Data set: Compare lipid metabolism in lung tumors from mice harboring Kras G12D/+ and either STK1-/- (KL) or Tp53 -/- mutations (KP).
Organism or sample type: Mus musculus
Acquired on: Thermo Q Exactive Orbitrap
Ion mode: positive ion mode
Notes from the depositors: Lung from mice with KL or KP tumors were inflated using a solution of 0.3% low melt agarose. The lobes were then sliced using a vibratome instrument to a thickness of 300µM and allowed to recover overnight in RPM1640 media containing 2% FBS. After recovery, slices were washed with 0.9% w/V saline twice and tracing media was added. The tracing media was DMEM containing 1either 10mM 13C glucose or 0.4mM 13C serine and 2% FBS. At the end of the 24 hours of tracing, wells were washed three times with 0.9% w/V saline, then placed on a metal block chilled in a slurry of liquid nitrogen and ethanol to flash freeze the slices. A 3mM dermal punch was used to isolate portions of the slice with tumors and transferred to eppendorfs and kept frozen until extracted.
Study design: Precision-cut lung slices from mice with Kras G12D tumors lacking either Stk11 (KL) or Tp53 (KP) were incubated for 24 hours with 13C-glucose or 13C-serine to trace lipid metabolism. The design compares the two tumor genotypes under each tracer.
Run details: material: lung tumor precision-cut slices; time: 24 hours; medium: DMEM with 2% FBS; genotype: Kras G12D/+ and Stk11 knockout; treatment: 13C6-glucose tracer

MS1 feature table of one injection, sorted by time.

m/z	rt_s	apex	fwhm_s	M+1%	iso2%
660.669	836	2.8e6	5	41	74
876.647	836	1.7e6	6	63	-
973.797	836	1.5e6	13	68	-
803.762	836	1.3e6	10	-	-
1011.914	836	1.3e6	17	-	-
992.755	836	9.4e5	20	-	-
634.613	836	6.6e6	13	54	-
797.742	836	4.2e6	12	-	-
834.790	836	2.7e6	15	69	-
656.655	836	1.8e6	4	50	-
800.654	836	9.7e5	9	65	-
776.652	837	3.7e6	8	48	18
852.684	837	1.6e6	14	73	-
931.843	837	3.5e6	13	-	-
671.561	837	2.7e6	5	46	-
801.755	837	2.5e6	12	-	-
714.603	837	2.1e6	7	49	-
717.613	837	1.4e6	5	50	-
834.679	838	6.5e6	4	47	13
928.832	838	4.0e6	14	-	-
693.542	838	1.5e6	5	-	-
684.649	838	1.4e6	5	41	-
930.839	838	1.1e6	12	-	-
916.739	838	1.1e6	7	57	-
692.654	838	9.7e5	5	-	-
800.707	838	8.0e6	5	48	38
824.732	838	6.1e6	13	-	-
716.634	838	6.1e6	18	52	16
933.847	838	1.3e6	9	43	-
844.711	838	1.1e6	4	42	81
930.751	838	1.1e6	9	-	-
615.579	838	1.1e6	6	-	-
611.539	839	7.4e6	5	42	12
632.634	839	3.2e6	6	56	18
658.573	839	2.4e6	11	-	-
804.721	839	1.6e6	4	40	106
667.506	839	2.8e6	4	46	-
929.835	839	2.5e6	14	-	-
667.598	839	1.9e6	7	-	-
520.508	839	1.5e6	5	37	-
660.628	839	1.1e6	5	61	-
705.576	839	1.0e6	5	72	98
636.558	839	9.9e5	7	-	-
978.774	839	9.8e5	5	60	-
918.694	840	4.9e6	5	64	21
665.592	840	1.6e6	7	31	-
921.705	840	1.3e6	6	68	65
773.653	840	1.0e7	6	53	13
802.669	840	4.5e6	7	41	-
650.645	840	1.1e6	3	45	-
681.618	841	7.5e6	6	39	13
614.576	841	9.7e5	5	-	-
904.677	841	9.5e5	3	-	-
626.571	841	1.5e6	7	47	-
591.534	841	1.3e6	6	56	-
835.766	843	8.5e6	8	-	-
847.805	843	1.8e6	8	55	58
825.732	843	8.1e6	9	61	-
837.772	843	4.8e6	8	54	-
895.696	843	1.0e6	9	-	-
839.687	844	6.2e6	11	18	-
853.654	844	3.4e6	9	60	-
827.738	844	1.1e7	9	63	-
836.771	844	3.5e6	13	-	-
1644.440	844	1.2e6	5	82	85
683.583	844	9.6e5	11	-	-
839.779	845	4.0e6	8	66	86
843.792	845	3.5e6	9	56	79
622.577	845	1.8e6	6	-	-
894.693	845	1.7e6	12	-	-
1652.374	845	1.5e6	5	104	-
1549.259	845	9.6e5	8	-	-
1246.031	845	9.2e5	5	-	-
842.789	845	2.1e6	9	-	-
1656.407	845	9.2e5	6	117	62
835.174	846	9.5e5	7	-	-
636.628	847	1.4e6	5	49	20
1004.789	847	2.5e6	6	-	-
808.621	847	9.7e5	7	53	-
618.649	848	3.1e6	5	50	-
634.653	848	2.8e6	5	50	-
650.707	848	1.4e6	5	34	59
863.696	848	1.3e6	8	67	-
630.689	848	1.3e6	4	-	-
586.592	848	1.2e6	6	45	-
880.678	848	1.2e6	6	53	-
615.639	848	1.0e6	5	-	-
632.696	848	9.6e5	4	57	85
626.626	849	7.2e6	5	41	-
608.616	849	5.4e6	5	40	-
644.595	849	4.3e6	5	49	19
636.659	849	3.6e6	7	-	-
620.656	849	3.0e6	5	44	64
640.673	849	2.6e6	6	42	59
616.643	849	2.2e6	6	-	-
628.633	849	2.2e6	5	40	-
632.646	849	2.0e6	5	62	-
658.576	849	1.9e6	6	46	-
928.805	849	1.6e6	15	33	-
614.636	849	1.5e6	6	-	-
617.646	849	1.5e6	6	-	-
644.686	849	1.2e6	5	66	-
646.693	849	1.2e6	5	-	-
628.683	849	1.1e6	4	60	-
610.622	849	2.1e6	5	34	52
1005.792	849	1.4e6	6	-	-
624.669	849	1.3e6	5	49	88
580.602	849	1.0e6	4	-	-
1244.219	849	9.7e5	4	88	-
672.592	850	2.4e6	6	-	-
648.700	850	1.3e6	4	50	-
664.587	850	8.1e6	6	47	11
819.667	850	2.0e6	9	-	-
876.683	850	1.9e6	7	56	-
1271.238	850	1.8e6	5	-	-
930.751	850	1.7e6	14	-	-
547.557	851	3.0e6	5	51	-
567.574	851	2.7e6	5	-	-
549.564	851	2.6e6	5	-	-
563.561	851	2.4e6	5	-	-
545.551	851	2.3e6	5	52	-
569.581	851	1.9e6	5	-	-
647.561	851	1.8e6	5	-	-
884.836	851	1.5e6	15	-	-
552.574	851	1.5e6	3	-	-
561.554	851	1.1e6	5	59	-
540.534	851	2.6e6	5	-	-
568.578	851	1.8e6	5	-	-
566.571	851	1.7e6	5	-	-
906.259	851	1.6e6	6	91	69
570.584	851	1.2e6	6	-	-
558.544	852	2.4e6	6	50	-
677.654	852	2.3e6	5	53	-
551.571	852	1.8e6	5	-	-
1270.235	852	1.6e6	5	-	-
634.631	852	5.0e6	7	43	-
605.550	852	3.5e6	9	46	-
575.501	852	3.5e6	6	43	-
818.663	852	3.1e6	9	-	-
654.666	852	2.6e6	6	-	-
668.624	852	2.1e6	15	-	-
920.753	852	1.8e6	10	-	-
1303.296	852	1.5e6	4	81	47
1292.216	852	1.3e6	5	108	60
587.539	852	1.1e6	6	-	-
931.754	852	9.8e5	17	-	-
1272.242	852	9.6e5	5	-	-
553.519	853	9.2e6	6	40	-
612.607	853	3.8e6	6	-	-
654.648	853	3.6e6	7	-	-
640.651	853	1.9e6	5	-	-
687.587	853	1.6e6	8	-	-
1325.277	853	1.3e6	4	91	-
646.672	853	1.2e6	7	43	-
1318.232	854	1.1e7	5	92	48
622.577	854	5.9e6	6	40	-
660.668	854	3.3e6	5	53	-
828.683	854	2.2e6	12	51	-
666.688	854	1.3e6	6	41	-
657.659	854	1.3e6	7	-	-
662.675	854	2.7e6	6	53	83
636.638	854	2.4e6	6	-	-
642.658	854	2.4e6	5	-	-
658.661	854	2.4e6	8	65	-
656.655	854	1.7e6	6	-	-
1420.272	854	1.1e6	8	66	-
686.584	855	4.0e6	6	-	-
707.677	855	3.2e6	11	48	-
644.665	855	2.0e6	6	-	-
613.611	855	1.8e6	6	-	-
638.645	855	1.7e6	5	37	-
902.700	855	1.1e6	9	54	-
667.621	856	8.0e6	16	-	-
838.793	856	1.2e6	6	-	-
1419.269	856	9.2e5	13	-	-
847.689	856	1.8e6	10	61	-
772.650	856	1.5e6	14	-	-
824.746	857	4.1e6	6	49	86
832.774	857	1.3e6	5	64	-
820.733	857	7.7e6	5	56	53
802.632	857	4.4e6	9	55	18
982.879	857	1.4e6	27	74	42
601.608	857	1.3e6	7	-	-
652.659	857	1.3e6	5	59	-
622.537	858	4.6e6	5	34	15
629.622	858	4.5e6	5	-	-
852.683	858	4.0e6	7	-	-
790.692	858	4.0e6	14	57	-
590.571	858	3.9e6	5	-	-
814.713	858	3.7e6	6	-	-
940.738	858	3.6e6	17	78	29
606.626	858	3.2e6	5	35	-
597.545	858	2.7e6	6	31	-
887.780	858	2.7e6	15	48	-
600.555	858	2.4e6	5	30	-
641.663	858	2.3e6	5	30	70
836.786	858	2.2e6	5	44	-
639.656	858	2.1e6	5	57	-
902.760	858	1.8e6	9	61	-
1030.804	858	1.4e6	11	63	-
828.760	858	1.3e6	6	51	77
714.603	858	1.3e6	8	47	-
624.605	858	1.0e6	5	-	-
645.676	858	9.9e5	5	-	-
592.578	858	5.8e6	5	61	-
596.591	858	5.2e6	5	41	-
845.662	858	4.4e6	9	65	-
627.615	858	3.5e6	5	60	-
598.598	858	3.3e6	5	42	-
602.611	858	3.1e6	5	58	-
604.618	858	2.8e6	5	-	-
591.574	858	2.5e6	6	-	-
608.632	858	2.5e6	4	29	-
625.609	858	2.5e6	5	65	-
908.806	858	2.2e6	21	-	-
637.648	858	1.7e6	5	58	-
635.642	858	1.6e6	4	-	-
633.635	858	1.5e6	3	-	-
861.637	858	1.5e6	13	57	-
586.558	858	1.5e6	5	-	-
927.741	858	1.3e6	15	60	-
587.561	858	1.1e6	4	-	-
594.585	859	7.4e6	5	41	-
619.527	859	4.5e6	5	42	14
600.605	859	2.6e6	5	-	-
605.621	859	1.9e6	5	-	-
589.568	859	1.8e6	5	-	-
610.639	859	1.7e6	5	-	-
671.575	859	1.2e6	12	-	-
588.564	859	2.2e6	5	-	-
853.687	859	2.1e6	7	37	-
623.602	859	1.2e6	6	-	-
672.592	860	1.1e7	6	41	12
639.588	860	2.1e6	5	-	-
884.770	860	1.7e6	18	76	-
647.614	860	1.5e6	14	-	-
1177.065	860	9.3e5	5	80	-
633.567	860	7.0e6	6	36	51
828.647	860	5.1e6	7	50	-
588.614	860	2.3e6	5	-	-
607.621	860	1.4e6	6	-	-
677.547	860	1.3e6	7	61	-
637.580	860	1.2e6	6	60	-
787.621	860	1.2e6	19	61	-
821.662	860	1.2e6	10	-	-
845.728	860	1.1e6	8	-	-
567.575	861	9.6e6	6	-	-
545.551	861	8.6e6	6	-	-
584.601	861	7.9e6	6	61	-
551.571	861	7.4e6	6	-	-
568.578	861	6.2e6	6	-	-
543.544	861	5.3e6	6	57	-
628.551	861	3.5e6	6	-	-
560.601	861	2.1e6	6	55	-
589.618	861	1.9e6	6	40	-
558.594	861	1.7e6	6	54	-
580.618	861	1.6e6	6	-	-
578.611	861	1.6e6	6	61	-
588.553	861	9.9e5	6	-	-
709.599	861	9.2e5	7	-	-
540.534	861	1.1e7	6	56	18
582.594	861	9.0e6	5	53	-
563.561	861	7.7e6	6	59	-
558.544	861	7.3e6	6	51	18
575.571	861	6.5e6	5	46	17
569.581	861	6.3e6	5	-	-
580.588	861	6.2e6	5	-	-
1132.044	861	4.8e6	5	68	39
578.581	861	4.0e6	5	50	-
587.611	861	3.1e6	6	-	-
553.578	861	3.0e6	6	-	-
562.558	861	2.9e6	5	-	-
1225.139	861	2.8e6	6	88	45
562.608	861	2.1e6	5	47	-
556.587	861	1.8e6	5	-	-
582.624	861	1.4e6	6	-	-
597.645	861	1.4e6	6	52	-
574.598	861	1.4e6	6	48	-
591.625	861	1.4e6	6	49	-
599.652	861	1.2e6	6	-	-
566.621	861	1.2e6	6	-	-
758.383	861	1.1e6	7	-	-
591.563	861	1.1e6	5	-	-
872.682	861	1.0e6	8	-	-
565.568	862	1.1e7	6	55	-
548.561	862	7.8e6	5	-	-
546.554	862	5.6e6	5	-	-
586.608	862	5.0e6	6	-	-
552.574	862	4.7e6	6	-	-
561.555	862	4.0e6	5	-	-
570.585	862	3.9e6	6	58	58
581.591	862	3.8e6	5	-	-
593.490	862	3.3e6	7	42	-
554.581	862	3.2e6	5	-	-
878.699	862	2.2e6	9	-	-
589.557	862	2.0e6	5	46	-
564.614	862	1.8e6	6	-	-
769.700	862	1.8e6	20	-	-
595.638	862	1.6e6	5	49	-
580.527	862	1.5e6	5	-	-
576.605	862	1.4e6	6	-	-
593.631	862	1.3e6	6	-	-
584.631	862	1.2e6	5	-	-
608.624	862	1.1e6	9	-	-
635.633	862	1.1e6	6	-	-
629.550	862	8.9e6	6	50	-
606.617	862	2.9e6	7	-	-
651.532	862	2.8e6	8	46	-
693.612	862	2.8e6	13	56	35
613.555	862	2.7e6	6	-	-
587.550	862	1.7e6	6	-	-
585.543	862	1.3e6	5	50	-
601.658	862	9.5e5	6	-	-
876.647	863	4.7e6	6	51	23
596.561	864	9.2e6	6	38	8
771.647	864	2.5e6	19	-	-
601.517	864	1.7e6	9	47	-
846.685	864	1.7e6	16	-	-
969.758	864	1.3e6	40	43	-
879.703	864	1.2e6	8	-	-
972.801	864	3.5e6	42	74	-
996.801	865	1.2e6	16	95	-
822.672	866	1.0e6	12	-	-
854.699	866	9.1e5	10	55	-
835.775	867	5.4e6	8	-	-
696.625	867	1.8e6	7	-	-
675.531	867	9.5e5	5	-	-
870.738	867	2.1e6	13	64	-
1010.911	867	1.8e6	57	-	-
849.822	867	1.1e6	8	61	55
636.669	868	9.3e6	6	58	-
656.633	868	9.1e6	6	46	15
831.762	868	7.2e6	8	63	100
839.697	868	7.1e6	7	-	-
825.742	868	6.7e6	8	49	73
634.662	868	6.4e6	6	63	-
829.755	868	5.9e6	8	64	-
650.715	868	4.8e6	6	45	87
646.702	868	4.2e6	6	55	107
975.811	868	3.8e6	21	68	-
654.729	868	3.3e6	6	36	55
646.610	868	2.4e6	7	-	-
643.597	868	1.1e7	7	43	20
918.694	868	1.0e7	8	56	-
642.689	868	8.2e6	6	42	60
632.654	868	4.7e6	6	49	-
837.782	868	3.9e6	7	49	58
836.779	868	2.8e6	9	-	-
841.796	868	2.1e6	7	51	95
845.809	868	1.7e6	8	59	95
610.566	868	1.7e6	7	25	-
854.722	869	1.6e6	20	-	-
648.554	869	1.1e6	5	-	-
623.561	869	2.2e6	6	45	-
846.292	869	1.4e6	6	78	59
608.560	870	9.7e6	6	38	-
645.542	870	4.4e6	6	44	11
954.848	870	2.0e6	31	-	-
873.704	870	1.5e6	11	-	-
999.811	870	1.3e6	16	-	-
960.893	870	1.3e6	39	-	-
673.576	870	1.8e6	6	64	-
952.834	871	2.1e6	27	-	-
695.558	871	1.4e6	6	39	-
945.713	871	1.2e6	10	48	49
654.566	872	3.6e6	7	-	-
955.844	872	2.2e6	29	-	-
671.624	872	1.3e6	6	-	-
665.603	872	1.1e6	6	-	-
653.547	872	1.0e7	6	45	-
659.583	872	9.0e6	7	43	61
603.532	872	8.6e6	7	37	-
657.576	872	6.6e6	7	68	-
613.555	872	4.4e6	6	36	-
851.697	872	1.6e6	9	47	-
669.615	872	1.5e6	16	-	-
669.521	872	1.5e6	5	36	-
667.607	872	1.5e6	16	-	-
619.506	872	1.1e6	6	-	-
654.657	873	1.1e7	6	48	62
944.710	873	1.8e6	10	-	-
716.619	873	1.4e6	10	57	-
672.625	874	7.0e6	6	54	20
731.592	874	6.9e6	6	66	-
728.582	874	5.2e6	6	43	65
664.691	874	5.2e6	6	45	69
658.671	874	5.2e6	6	49	-
828.648	874	4.0e6	8	-	-
651.603	874	2.5e6	6	-	-
668.704	874	2.0e6	6	39	43
845.735	874	1.5e6	11	-	-
956.846	874	1.4e6	25	-	-
890.780	874	1.1e6	13	-	-
936.838	874	1.0e6	25	-	-
990.754	874	1.0e7	11	69	32
660.677	874	5.9e6	6	50	96
745.639	874	9.7e5	5	-	-
741.625	874	9.1e5	7	58	107
733.599	875	1.0e7	6	51	67
629.550	875	6.5e6	6	46	-
